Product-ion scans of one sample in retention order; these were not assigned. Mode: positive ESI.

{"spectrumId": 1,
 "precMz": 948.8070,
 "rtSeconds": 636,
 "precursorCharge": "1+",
 "mz": [197.0110, 213.0062, 214.9855, 229.0012, 240.9830, 247.0116, 254.9626, 254.9988, 267.0898, 268.9780, 281.1054, 283.0850, 297.0995, 325.0768, 435.2782, 493.2660, 601.4851, 769.6729],
 "int": [12, 29, 27, 100, 19, 21, 21, 18, 17, 13, 22, 13, 11, 19, 12, 11, 67, 69]}

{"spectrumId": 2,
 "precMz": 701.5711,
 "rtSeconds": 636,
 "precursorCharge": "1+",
 "mz": [109.1013, 172.1132, 265.2508, 343.2863, 397.3303, 401.0130, 406.8733, 409.3319, 411.3459, 419.3110, 423.3440, 459.3413, 563.5050, 566.7345, 577.5188, 591.5316, 613.5192, 701.5659],
 "int": [7, 5, 7, 5, 32, 5, 5, 11, 6, 9, 7, 5, 8, 5, 8, 25, 9, 100]}

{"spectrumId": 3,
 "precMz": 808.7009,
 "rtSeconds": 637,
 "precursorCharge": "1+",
 "mz": [109.1014, 111.1171, 121.1012, 123.1170, 135.1167, 137.1326, 139.1119, 149.1326, 155.1429, 183.1740, 189.1638, 261.2218, 279.2310, 495.4402, 535.4327, 548.2299, 563.4678, 591.4954],
 "int": [37, 6, 18, 17, 14, 8, 6, 6, 6, 7, 5, 5, 24, 100, 16, 5, 16, 16]}

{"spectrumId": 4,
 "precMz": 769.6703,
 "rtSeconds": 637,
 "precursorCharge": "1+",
 "mz": [197.0116, 198.9905, 210.9899, 213.0062, 214.9855, 229.0012, 230.9808, 232.9965, 247.0116, 248.9911, 267.0898, 297.1008, 299.0792, 449.2939, 769.6684],
 "int": [16, 9, 2, 29, 38, 100, 6, 15, 23, 7, 2, 3, 2, 2, 13]}

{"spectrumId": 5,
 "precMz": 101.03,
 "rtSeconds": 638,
 "mz": [101.0349, 101.0713, 101.0792, 101.1077],
 "int": [68, 100, 18, 23]}

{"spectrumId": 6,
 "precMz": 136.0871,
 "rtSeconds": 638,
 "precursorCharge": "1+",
 "mz": [107.0609, 109.0106, 109.0763, 119.0604, 119.1019, 121.0509, 121.0885, 136.0867],
 "int": [3, 1, 27, 8, 1, 1, 2, 100]}

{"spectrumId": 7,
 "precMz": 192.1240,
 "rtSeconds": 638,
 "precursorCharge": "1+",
 "mz": [109.0765, 110.0717, 111.0792, 112.0874, 119.0493, 124.0869, 125.0819, 134.0712, 136.0868, 148.0870, 149.0820, 150.0770, 150.1030, 151.0976, 152.1054, 165.1138, 175.0978, 192.1241],
 "int": [17, 40, 16, 15, 4, 12, 4, 9, 4, 3, 11, 4, 19, 55, 15, 4, 39, 100]}

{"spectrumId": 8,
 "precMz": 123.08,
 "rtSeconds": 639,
 "mz": [123.0678, 123.0795, 123.0918, 123.1167],
 "int": [19, 89, 100, 4]}

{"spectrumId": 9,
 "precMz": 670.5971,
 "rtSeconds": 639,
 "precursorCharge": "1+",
 "mz": [109.1014, 111.1170, 123.1169, 125.1323, 137.1324, 151.1481, 165.1640, 225.2209, 239.2366, 253.2522, 355.2845, 369.2995, 383.3150, 397.3308, 411.3461, 447.3467, 551.5023, 565.5182],
 "int": [49, 12, 27, 5, 15, 5, 4, 13, 20, 14, 3, 63, 100, 95, 39, 6, 4, 73]}

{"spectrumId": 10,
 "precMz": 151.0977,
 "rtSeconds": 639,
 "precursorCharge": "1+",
 "mz": [105.0701, 107.0605, 107.0857, 109.0649, 109.0762, 109.1013, 110.0715, 111.0793, 124.0871, 134.0712, 151.0977],
 "int": [2, 2, 6, 2, 8, 2, 45, 69, 14, 9, 100]}

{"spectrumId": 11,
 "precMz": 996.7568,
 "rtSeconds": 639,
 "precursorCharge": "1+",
 "mz": [147.1196, 209.0476, 213.0061, 214.9854, 229.0010, 240.9818, 254.9619, 254.9979, 267.0893, 281.1056, 283.0850, 293.1408, 297.1002, 325.0767, 339.0928, 409.1692, 433.2976, 601.4847],
 "int": [50, 49, 41, 25, 89, 23, 36, 33, 29, 37, 26, 56, 28, 62, 33, 43, 67, 100]}

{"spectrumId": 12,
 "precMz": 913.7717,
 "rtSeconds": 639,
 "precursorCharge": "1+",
 "mz": [240.9832, 254.9625, 254.9986, 256.9779, 257.0140, 258.9933, 268.9778, 270.9942, 272.9724, 273.0070, 274.9882, 289.0040, 325.0770, 327.0925, 339.0548, 339.0921, 493.2643, 495.2817],
 "int": [70, 100, 70, 41, 11, 14, 42, 37, 21, 8, 26, 5, 47, 15, 9, 22, 21, 5]}

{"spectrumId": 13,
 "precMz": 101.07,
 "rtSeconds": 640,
 "mz": [101.0349, 101.0713, 101.0793, 101.1077],
 "int": [62, 100, 23, 25]}

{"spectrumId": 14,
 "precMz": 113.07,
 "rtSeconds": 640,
 "mz": [113.0598, 113.0712, 113.0838, 113.0905, 113.1075],
 "int": [13, 76, 15, 88, 100]}

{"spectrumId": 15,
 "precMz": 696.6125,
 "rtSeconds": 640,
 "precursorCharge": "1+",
 "mz": [109.1014, 111.1170, 121.1014, 123.1171, 135.1171, 137.1325, 149.1326, 239.2363, 247.2414, 253.2527, 265.2529, 383.3137, 395.3132, 397.3305, 409.3313, 411.3456, 423.3463, 591.5342],
 "int": [43, 17, 22, 25, 22, 9, 9, 4, 7, 13, 12, 26, 21, 100, 71, 18, 17, 60]}

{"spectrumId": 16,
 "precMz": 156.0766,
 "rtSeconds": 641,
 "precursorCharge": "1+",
 "mz": [110.0715, 114.0665, 139.0741, 139.1226, 156.0803],
 "int": [100, 13, 18, 2, 10]}

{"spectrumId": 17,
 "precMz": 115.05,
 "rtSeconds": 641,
 "mz": [115.0503, 115.0871, 115.0947, 115.1231],
 "int": [29, 17, 100, 10]}

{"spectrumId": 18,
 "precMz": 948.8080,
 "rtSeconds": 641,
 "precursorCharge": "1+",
 "mz": [197.0114, 213.0061, 214.9855, 229.0011, 232.9958, 240.9829, 247.0115, 254.9622, 254.9983, 267.0897, 268.9778, 281.1050, 283.0842, 297.0993, 325.0772, 435.2773, 601.4852, 769.6725],
 "int": [19, 32, 32, 100, 15, 15, 22, 25, 17, 16, 10, 21, 13, 13, 24, 13, 68, 70]}

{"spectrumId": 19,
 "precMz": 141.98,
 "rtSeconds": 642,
 "mz": [100.0509, 100.0874, 100.9571, 101.0713, 111.0921, 113.9638, 118.9674, 124.0867, 125.0712, 125.1073, 141.9835],
 "int": [100, 13, 10, 4, 2, 17, 69, 2, 2, 9, 2]}

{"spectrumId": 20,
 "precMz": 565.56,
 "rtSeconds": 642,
 "mz": [281.2946, 282.2786, 299.3058, 309.3257, 310.3096, 327.3360],
 "int": [25, 99, 13, 26, 100, 13]}

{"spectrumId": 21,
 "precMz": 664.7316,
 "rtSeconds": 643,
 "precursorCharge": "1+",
 "mz": [240.2681, 254.2838, 268.2993, 282.3149, 296.3300, 464.5179, 492.5493, 494.5656, 510.5601, 520.5834],
 "int": [2, 24, 2, 24, 3, 3, 25, 10, 100, 2]}

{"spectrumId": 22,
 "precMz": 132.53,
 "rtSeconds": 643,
 "mz": [100.0145, 101.0120, 103.1115, 105.0701, 109.9488, 112.0180, 112.0357, 113.9638, 115.0867, 115.9643, 116.9719, 117.9596, 118.9677, 119.1498, 125.9722],
 "int": [3, 5, 3, 6, 3, 3, 12, 26, 3, 12, 4, 100, 31, 3, 3]}

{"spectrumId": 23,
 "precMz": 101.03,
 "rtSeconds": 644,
 "mz": [101.0349, 101.0713, 101.0792, 101.1077],
 "int": [58, 100, 19, 29]}

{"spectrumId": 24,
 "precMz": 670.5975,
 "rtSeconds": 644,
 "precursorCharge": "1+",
 "mz": [109.1013, 111.1168, 123.1170, 137.1325, 151.1480, 175.8307, 225.2217, 239.2366, 253.2525, 267.2685, 369.2996, 383.3146, 391.8269, 397.3310, 411.3451, 565.5182, 579.5381, 661.9554],
 "int": [39, 14, 29, 20, 6, 4, 6, 22, 8, 6, 76, 86, 4, 100, 38, 61, 7, 4]}

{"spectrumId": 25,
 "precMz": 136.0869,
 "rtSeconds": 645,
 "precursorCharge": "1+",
 "mz": [107.0608, 108.0556, 109.0109, 109.0763, 119.0604, 121.0637, 121.0884, 127.8787, 136.0867],
 "int": [1, 1, 2, 27, 6, 1, 2, 1, 100]}

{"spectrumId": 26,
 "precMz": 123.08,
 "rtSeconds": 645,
 "mz": [123.0558, 123.0665, 123.0796, 123.0918, 123.1173],
 "int": [3, 16, 100, 94, 12]}

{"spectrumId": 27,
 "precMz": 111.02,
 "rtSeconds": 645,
 "mz": [110.0715, 111.0441, 111.0555, 111.0677, 111.0919],
 "int": [4, 1, 1, 3, 100]}

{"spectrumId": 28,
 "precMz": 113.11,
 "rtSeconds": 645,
 "mz": [113.0598, 113.0713, 113.0837, 113.0904, 113.1075],
 "int": [15, 77, 13, 95, 100]}

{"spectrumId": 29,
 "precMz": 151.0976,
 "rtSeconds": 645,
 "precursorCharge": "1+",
 "mz": [105.0700, 107.0857, 109.0646, 109.0762, 109.1015, 110.0715, 111.0793, 124.0870, 133.1014, 134.0712, 151.0977],
 "int": [3, 6, 2, 7, 2, 48, 71, 13, 2, 10, 100]}

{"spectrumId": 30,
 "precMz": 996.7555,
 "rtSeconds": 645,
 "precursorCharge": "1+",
 "mz": [147.1199, 209.0479, 213.0061, 214.9854, 229.0012, 247.0115, 254.9624, 254.9989, 267.0905, 281.1053, 293.1412, 297.1001, 325.0764, 339.0928, 379.2503, 409.1706, 433.2980, 601.4861],
 "int": [48, 40, 24, 21, 100, 23, 25, 23, 22, 34, 38, 21, 47, 32, 21, 31, 66, 68]}

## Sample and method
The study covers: Homo sapiens, Felis catus
Instrument: qExactive
Study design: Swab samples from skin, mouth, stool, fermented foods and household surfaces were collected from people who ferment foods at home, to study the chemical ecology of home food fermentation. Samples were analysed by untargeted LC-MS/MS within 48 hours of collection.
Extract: 70% methanol swab extract
Method: C18 reversed phase, positive mode, QExactive, data-dependent MS/MS
Project: Fermentation Festival Samples GNPS
Tags: Fermentation
